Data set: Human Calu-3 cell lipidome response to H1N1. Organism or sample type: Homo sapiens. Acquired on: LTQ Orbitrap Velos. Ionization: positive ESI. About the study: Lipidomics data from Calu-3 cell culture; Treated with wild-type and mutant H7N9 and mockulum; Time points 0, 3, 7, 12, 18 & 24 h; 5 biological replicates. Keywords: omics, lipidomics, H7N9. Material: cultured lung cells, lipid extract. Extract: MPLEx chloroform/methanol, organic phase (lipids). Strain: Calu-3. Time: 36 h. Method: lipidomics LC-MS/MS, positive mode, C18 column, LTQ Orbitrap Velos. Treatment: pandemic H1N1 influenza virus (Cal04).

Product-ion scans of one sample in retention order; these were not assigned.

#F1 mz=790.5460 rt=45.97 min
183.9952[215]
185.1376[54]
198.9288[56]
339.3644[42]
591.4625[194]
605.6351[999]
641.7045[54]
649.5397[132]
671.3770[41]
693.6287[67]
703.0189[40]
714.7000[47]
731.4816[167]
734.3516[48]
758.4475[50]
772.5299[354]
773.4301[208]

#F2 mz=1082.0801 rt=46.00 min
255.9609[89]
280.8699[106]
342.7462[101]
351.8745[109]
364.0363[147]
445.0365[98]
472.3860[131]
544.1715[110]
579.1683[137]
632.1453[126]
661.9486[96]
697.9453[152]
720.3973[191]
754.1453[143]
756.5311[111]
765.2102[115]
799.2131[130]
814.3540[163]
840.5665[214]
851.8301[215]
883.8190[88]
920.9874[188]
949.8644[124]
962.6648[200]
981.8347[150]
993.4630[220]
996.1798[94]
1021.5861[276]
1023.1116[459]
1024.1300[238]
1036.7388[204]
1050.7615[95]
1055.4836[102]
1063.6074[163]
1064.5286[999]
1070.5236[95]

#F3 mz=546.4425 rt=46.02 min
371.3586[43]
447.3223[459]
501.7618[43]
528.4909[181]
529.3552[999]
538.0197[49]

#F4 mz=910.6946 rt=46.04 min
91.0528[41]
95.0843[60]
121.0998[48]
184.0700[344]
203.0492[107]
265.0033[65]
283.0146[999]
284.0184[497]
285.0190[523]
286.0225[76]

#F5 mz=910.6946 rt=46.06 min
283.0352[190]
284.1044[88]
285.0616[41]
626.4072[61]
628.6256[62]
647.5634[73]
648.4974[512]
649.5666[503]
650.5715[999]
892.5962[70]

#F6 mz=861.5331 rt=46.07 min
161.0992[148]
184.1240[173]
244.2176[224]
356.2813[206]
382.0382[166]
416.4159[156]
497.4199[191]
514.4071[136]
519.5879[172]
523.2422[247]
551.5809[268]
557.1371[174]
579.5353[464]
601.7393[999]
605.2642[261]
651.5914[316]
655.5078[159]
661.5618[480]
689.7667[526]
707.6332[208]
736.3448[193]
755.0779[317]
763.7644[247]
765.5668[379]
767.3907[319]
773.5493[466]
774.4551[202]
776.6018[158]
802.6682[287]
805.5250[162]
811.8394[200]
815.6050[322]
817.2644[171]
825.3936[197]
843.5254[774]
844.6211[202]

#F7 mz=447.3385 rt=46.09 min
85.0781[150]
99.0965[136]
141.0751[794]
289.0700[999]
307.1749[680]

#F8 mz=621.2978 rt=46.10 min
147.1145[39]
159.0779[45]
193.0374[34]
213.1618[36]
215.1398[129]
223.0483[135]
225.0645[26]
241.0578[17]
243.1708[57]
244.9927[21]
271.2014[196]
279.1106[227]
335.1727[135]
377.0882[33]
397.0534[25]
415.1728[27]
433.1481[284]
453.1168[176]
509.1774[373]
531.7224[22]
565.2365[39]
621.2977[999]

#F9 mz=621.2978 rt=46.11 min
215.2495[89]
228.9866[42]
239.1252[52]
240.9942[90]
271.2063[267]
278.9692[57]
321.0026[141]
335.1747[339]
351.2068[159]
377.0652[58]
415.1525[179]
433.0895[821]
434.2625[45]
453.0507[42]
509.2267[558]
560.6561[68]
565.2067[999]
566.4940[63]
603.1165[119]
604.1035[42]

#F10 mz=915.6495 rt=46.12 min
469.3808[999]
897.3896[84]
898.5686[57]

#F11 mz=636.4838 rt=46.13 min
184.0071[999]
581.3108[317]
619.6590[64]

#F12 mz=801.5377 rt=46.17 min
183.9630[999]
185.0397[251]
219.1111[408]
253.0392[62]
275.1938[56]
293.2165[47]
362.2329[70]
380.1919[84]
414.8621[42]
417.2080[135]
496.5525[102]
517.6183[118]
519.2334[43]
579.5432[101]
588.4124[99]
617.6653[64]
618.4755[211]
626.3732[47]
669.7247[66]
674.2158[68]
704.5553[204]
713.6050[120]
714.3939[65]
716.4355[142]
727.8967[80]
741.9432[124]
742.7438[230]
745.6694[82]
761.0703[58]
782.6617[79]
783.6332[643]
784.5514[270]
793.1692[155]
